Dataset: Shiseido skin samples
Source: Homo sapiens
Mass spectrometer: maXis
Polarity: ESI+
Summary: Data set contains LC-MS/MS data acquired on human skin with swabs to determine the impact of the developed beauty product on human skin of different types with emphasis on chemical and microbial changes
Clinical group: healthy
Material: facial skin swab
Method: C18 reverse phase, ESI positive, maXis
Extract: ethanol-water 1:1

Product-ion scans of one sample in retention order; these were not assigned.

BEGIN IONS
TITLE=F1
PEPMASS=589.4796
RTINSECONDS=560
144.0768 19
151.1163 28
318.0505 35
340.8883 20
343.1771 14
362.8607 16
364.8413 18
384.8066 10
390.8417 17
418.9936 11
421.8167 20
458.8542 18
460.8143 26
482.0469 14
499.2824 5
523.6722 18
523.7886 3
528.8033 11
542.7105 15
549.7663 21
587.5411 28
589.4823 100
END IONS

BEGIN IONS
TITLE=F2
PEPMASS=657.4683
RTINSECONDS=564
169.0049 21
280.8462 15
341.2970 14
401.2471 22
406.8235 12
444.7737 12
453.9658 16
461.9838 32
474.8163 11
489.7778 11
500.8234 13
545.6971 12
570.9980 10
589.4232 11
589.4788 100
590.4849 62
590.7625 14
591.5148 15
594.6825 13
597.7385 13
610.8735 13
614.7926 14
648.9389 11
652.9170 9
654.4467 11
654.9518 11
655.4390 12
655.5178 30
END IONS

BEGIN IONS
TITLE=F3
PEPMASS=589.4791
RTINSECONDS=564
169.1945 24
216.0139 4
241.0575 20
256.0664 12
277.2073 24
284.8187 8
286.9943 14
310.3012 25
326.8367 12
333.2417 14
344.8459 13
450.8202 10
475.0058 8
505.2937 20
522.9890 12
524.7872 12
524.9336 7
526.8369 16
534.5132 4
587.5540 56
589.4738 100
END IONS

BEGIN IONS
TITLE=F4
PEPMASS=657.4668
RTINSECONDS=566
90.9749 10
265.2543 9
348.2098 10
351.1599 8
409.2621 10
416.9274 8
446.2810 9
452.9739 5
453.0997 8
460.8107 9
498.7990 7
500.7986 8
516.7952 5
522.9528 8
528.7963 6
534.9493 6
576.7540 6
589.4855 87
590.4817 52
590.6820 7
590.7703 5
596.7853 9
612.8823 7
631.7422 6
641.9479 8
642.1549 14
654.4327 6
655.5110 100
END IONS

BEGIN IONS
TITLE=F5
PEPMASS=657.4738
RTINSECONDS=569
90.9788 11
158.9644 7
262.8775 11
322.8687 12
366.8236 10
368.8135 10
390.2533 12
392.8466 11
412.9152 13
488.2043 9
489.3231 11
516.3234 11
518.9963 15
524.8020 5
548.9784 10
566.7799 7
589.4812 100
589.5634 15
590.4749 24
590.7582 17
591.4810 35
591.9450 9
592.4892 15
594.8151 9
610.9503 7
611.7968 17
613.7544 17
655.4463 12
END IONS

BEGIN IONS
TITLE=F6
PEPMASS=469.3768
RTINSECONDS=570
123.0130 2
200.9277 7
287.1805 6
288.1892 7
334.0320 9
358.2151 8
364.8339 2
379.2069 2
383.7793 4
416.8127 6
420.7899 6
422.7942 13
464.5520 3
466.2012 6
467.3002 8
469.3807 100
END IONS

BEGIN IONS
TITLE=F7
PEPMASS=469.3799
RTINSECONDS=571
132.9887 25
198.9752 17
255.0679 23
278.8970 14
287.1719 63
398.8088 13
400.2875 12
420.7944 8
420.8360 22
422.7609 15
422.7977 37
440.8045 17
469.3777 100
END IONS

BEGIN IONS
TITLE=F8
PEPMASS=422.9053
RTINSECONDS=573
125.8990 4
158.9647 17
193.1190 22
218.9229 30
222.9072 32
240.9158 100
244.8906 13
264.8654 14
282.9082 17
290.0724 13
300.8889 17
308.9131 36
309.1644 11
309.9107 26
327.1668 12
330.9030 16
331.1613 21
353.3694 3
360.8503 58
372.1306 22
374.8099 17
377.8820 12
421.2367 18
END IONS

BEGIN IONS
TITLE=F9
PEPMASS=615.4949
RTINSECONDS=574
255.2402 9
286.9859 10
313.2879 17
323.8848 16
344.8155 19
344.8574 18
400.8455 20
431.2596 19
433.1255 12
445.7796 15
450.8235 12
476.2428 19
502.7471 14
502.8327 13
504.7581 19
521.7438 14
524.7703 15
550.7441 11
551.9092 15
567.7853 21
568.7534 18
568.8444 12
570.7637 17
577.0806 18
613.5201 11
613.5574 12
613.9846 14
615.4977 100
END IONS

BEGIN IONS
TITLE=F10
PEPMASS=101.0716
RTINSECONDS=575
100.0751 9
101.0711 100
101.0976 11
END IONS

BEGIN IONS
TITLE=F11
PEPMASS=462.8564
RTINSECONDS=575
113.1354 44
158.9647 99
217.9240 22
226.9530 100
227.0356 5
294.9450 35
326.9432 24
346.7867 21
347.8518 33
393.3286 7
395.2605 28
396.9687 18
398.8153 11
426.0331 7
437.9895 29
443.7483 13
END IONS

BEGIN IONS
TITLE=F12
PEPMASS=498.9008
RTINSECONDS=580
226.9492 100
239.0026 7
240.9159 18
293.0284 5
294.9490 20
299.8772 10
300.8361 13
320.8205 11
322.8730 14
332.1915 5
364.9927 7
368.8639 9
385.8377 14
403.8468 7
410.7867 21
437.8665 11
479.8390 5
480.7851 15
497.3948 16
END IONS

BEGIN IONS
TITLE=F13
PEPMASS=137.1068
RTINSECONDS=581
136.0908 65
137.1075 100
137.1305 26
END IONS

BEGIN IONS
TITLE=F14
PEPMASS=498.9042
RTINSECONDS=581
90.9764 19
158.9647 31
216.9017 16
226.9507 100
318.1487 9
322.8694 45
340.8752 39
341.8679 14
344.8224 24
359.3595 7
362.8629 9
362.9150 23
362.9961 16
365.0145 15
366.3499 13
382.9530 14
390.8267 10
405.8340 13
497.2470 19
497.3547 5
END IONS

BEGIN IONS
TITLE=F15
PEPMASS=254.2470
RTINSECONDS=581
111.1158 33
230.2602 5
254.2507 100
END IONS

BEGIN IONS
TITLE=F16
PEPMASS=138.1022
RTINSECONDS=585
122.0814 30
138.1058 100
END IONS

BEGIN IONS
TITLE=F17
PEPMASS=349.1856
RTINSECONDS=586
169.0179 4
180.1200 16
213.0005 11
276.8968 15
290.2694 4
302.3059 19
349.1817 100
END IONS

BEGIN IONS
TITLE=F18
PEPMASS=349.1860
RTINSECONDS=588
347.1750 12
347.2187 7
347.2454 10
349.1849 100
END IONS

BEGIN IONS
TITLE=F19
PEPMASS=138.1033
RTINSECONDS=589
97.1062 4
138.1028 100
END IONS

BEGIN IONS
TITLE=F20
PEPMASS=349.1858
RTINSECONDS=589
226.1437 5
236.9258 9
254.0452 3
256.9151 4
280.9048 12
281.0020 17
347.2571 5
349.1852 100
END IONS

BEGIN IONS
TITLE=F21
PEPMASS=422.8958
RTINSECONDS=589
148.9476 5
158.9636 18
222.9077 10
223.8170 9
224.9019 31
240.9196 67
244.8871 23
262.9026 22
280.9016 6
284.9193 10
286.1009 16
308.9047 100
309.9010 14
330.8808 45
330.9042 27
332.8948 22
358.8451 23
360.8592 62
376.8960 30
END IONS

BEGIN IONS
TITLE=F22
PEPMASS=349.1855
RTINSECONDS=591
177.0614 11
188.1163 10
229.0793 8
231.1579 6
278.2070 6
281.0591 13
347.1593 7
349.1827 100
END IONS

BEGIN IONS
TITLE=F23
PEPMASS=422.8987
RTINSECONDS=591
158.9646 37
222.9074 38
226.9459 15
240.9182 16
244.8908 17
279.9008 20
280.9117 9
283.2196 18
284.9092 17
294.9243 20
308.9038 100
309.9141 18
310.9131 19
313.8744 20
330.8857 48
358.8515 11
360.8541 6
376.9089 38
377.0273 6
421.2033 20
END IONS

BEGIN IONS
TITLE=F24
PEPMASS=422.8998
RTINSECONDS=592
218.9307 18
222.8806 19
222.9079 26
223.9103 13
240.9193 100
244.8848 4
254.9803 18
280.9205 25
284.9363 17
287.1528 11
300.8838 30
308.9018 80
330.8965 27
342.8391 14
350.8968 12
358.0201 13
358.8416 10
361.8639 18
365.0628 9
376.8963 15
END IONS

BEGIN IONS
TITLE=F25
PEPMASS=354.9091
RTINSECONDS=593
148.9338 12
218.8932 21
218.9313 92
224.9074 28
240.9197 100
242.9111 30
305.0255 25
308.9005 45
320.8525 14
353.3596 20
END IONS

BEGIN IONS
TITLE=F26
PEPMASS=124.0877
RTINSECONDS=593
123.0584 1
123.0909 12
123.9629 1
124.0380 1
124.0609 1
124.0876 100
END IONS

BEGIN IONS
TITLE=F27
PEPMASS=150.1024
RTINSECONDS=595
80.9485 18
150.1001 100
END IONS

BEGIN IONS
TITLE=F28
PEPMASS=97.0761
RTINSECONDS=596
97.0754 100
END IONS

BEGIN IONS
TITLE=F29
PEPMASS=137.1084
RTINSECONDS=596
136.0837 25
137.0725 53
137.1060 100
137.1359 26
END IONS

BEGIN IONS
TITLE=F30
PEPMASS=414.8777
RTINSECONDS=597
90.9779 14
221.0444 49
278.9024 26
282.8778 9
298.8654 26
300.8453 31
300.8878 100
300.9427 14
301.8806 17
307.8622 5
322.8606 60
338.8641 31
340.8707 31
340.9019 33
347.2798 5
348.8171 21
368.8714 39
368.9314 16
369.8748 31
370.8589 27
414.8777 8
END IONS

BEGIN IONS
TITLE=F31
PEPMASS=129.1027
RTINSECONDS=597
85.0398 22
129.1006 100
END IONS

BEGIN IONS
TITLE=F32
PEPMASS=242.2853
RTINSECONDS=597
106.9547 28
140.9843 5
174.0232 22
186.1023 17
212.1163 19
227.1489 21
242.2888 100
END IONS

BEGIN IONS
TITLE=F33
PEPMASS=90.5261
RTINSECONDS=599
79.0191 34
80.0156 5
88.0234 100
END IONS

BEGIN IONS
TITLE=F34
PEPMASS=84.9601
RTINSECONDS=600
84.0420 6
84.9604 100
85.1594 2
END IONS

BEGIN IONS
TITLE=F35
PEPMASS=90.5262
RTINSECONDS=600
77.3628 3
79.0192 36
79.5188 4
81.1757 4
88.0235 100
88.5260 5
90.5246 5
END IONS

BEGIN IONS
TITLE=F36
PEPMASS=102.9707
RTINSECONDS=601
79.0188 9
80.0156 3
84.9595 100
85.9613 2
88.0235 13
89.0201 3
97.0288 35
100.0309 3
102.9708 31
END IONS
